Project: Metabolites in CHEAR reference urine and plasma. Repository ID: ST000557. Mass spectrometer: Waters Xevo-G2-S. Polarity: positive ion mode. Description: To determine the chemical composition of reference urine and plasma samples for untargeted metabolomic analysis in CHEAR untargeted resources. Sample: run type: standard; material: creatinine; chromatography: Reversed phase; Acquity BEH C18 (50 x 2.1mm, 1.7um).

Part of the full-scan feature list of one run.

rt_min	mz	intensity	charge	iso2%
2.68	145.985	1.6e2	-	-
2.70	89.506	8.3e4	-	-
2.70	182.984	5.0e4	-	-
2.70	137.987	3.2e4	-	-
2.70	89.628	1.2e4	-	-
2.70	90.008	3.8e3	-	-
2.70	154.990	2.3e3	-	-
2.70	113.014	3.2e2	-	-
2.72	141.958	4.7e4	1	-
2.72	113.964	6.8e3	-	-
2.72	96.961	2.6e3	-	-
2.72	88.509	2.0e3	-	-
2.72	180.988	7.8e2	-	-
2.72	102.124	2.6e2	-	-
2.72	173.950	1.9e2	-	-
2.72	181.002	1.8e2	-	-
2.73	138.994	2.0e3	-	-
2.73	105.956	2.5e2	-	-
2.73	241.882	1.8e2	-	-
2.73	111.974	1.7e2	-	-
2.75	139.965	6.5e2	-	-
2.75	163.989	3.1e2	-	-
2.75	111.967	2.2e2	-	-
2.75	99.007	1.8e2	-	-
2.77	146.980	1.1e3	-	-
2.77	97.969	9.4e2	-	-
2.77	277.878	2.3e2	-	-
2.77	96.516	2.3e2	-	-
2.77	160.970	2.1e2	-	-
2.77	193.925	2.0e2	-	-
2.78	287.887	4.6e3	1	-
2.78	185.000	6.3e2	-	-
2.78	91.500	4.7e2	-	-
2.78	105.951	3.6e2	-	-
2.78	164.000	2.6e2	-	-
2.78	89.005	2.1e2	-	-
2.78	68.994	2.1e2	-	-
2.78	137.965	1.9e2	-	-
2.80	183.987	1.5e3	-	-
2.80	114.100	2.1e2	-	-
2.80	243.281	2.0e2	-	-
2.80	155.992	1.6e2	-	-
2.82	110.020	3.3e4	-	-
2.82	184.981	3.9e2	-	-
2.82	89.009	3.5e2	-	-
2.82	163.994	2.2e2	-	-
2.82	145.980	1.8e2	-	-
2.84	184.996	6.9e2	-	-
2.84	103.952	3.6e2	-	-
2.86	99.011	3.7e2	-	-
2.86	139.957	3.2e2	-	-
2.86	113.013	2.2e2	-	-
2.87	138.141	5.2e2	-	-
2.87	140.995	2.0e2	-	-
2.87	91.011	2.0e2	-	-
2.89	110.154	2.2e3	1	-
2.89	99.014	4.4e2	-	-
2.91	88.513	5.6e2	-	-
2.92	285.891	2.6e2	-	-
2.96	172.947	3.4e2	-	-
2.97	100.508	2.1e2	-	-
2.97	143.960	1.7e2	-	-
2.99	139.970	2.4e2	-	-
2.99	135.999	2.1e2	-	-
3.01	110.522	2.7e3	-	-
3.01	184.990	5.3e2	-	-
3.01	124.089	2.2e2	-	-
3.02	109.023	1.2e3	-	-
3.02	143.977	5.2e2	-	-
3.04	141.984	7.4e2	-	-
3.04	183.984	6.6e2	-	-
3.04	138.138	4.0e2	-	-
3.04	185.007	2.0e2	-	-
3.04	111.972	1.8e2	-	-
3.06	113.020	1.7e2	-	-
3.08	135.992	2.1e2	-	-
3.09	135.989	2.9e2	-	-
3.11	185.000	4.9e2	-	-
3.11	112.012	4.1e2	-	-
3.11	111.519	3.3e2	-	-
3.11	174.949	2.9e2	-	-
3.13	98.512	3.0e3	-	-
3.13	138.999	4.5e2	-	-
3.13	184.985	2.3e2	-	-
3.15	139.961	2.3e2	-	-
3.16	279.095	6.9e2	-	-
3.16	97.515	1.6e2	-	-
3.20	114.066	7.3e4	1	-
3.20	440.107	4.3e2	-	-
3.20	430.072	3.7e2	-	-
3.20	115.076	2.7e2	-	-
3.20	289.049	2.6e2	-	-
3.20	227.124	2.5e2	-	-
3.20	255.014	2.4e2	-	-
3.22	185.003	2.1e2	-	-
3.22	234.955	1.9e2	-	-
3.22	183.981	1.6e2	-	-
3.23	113.967	8.6e2	-	-
3.23	115.063	2.6e2	-	-
3.25	154.995	4.7e2	-	-
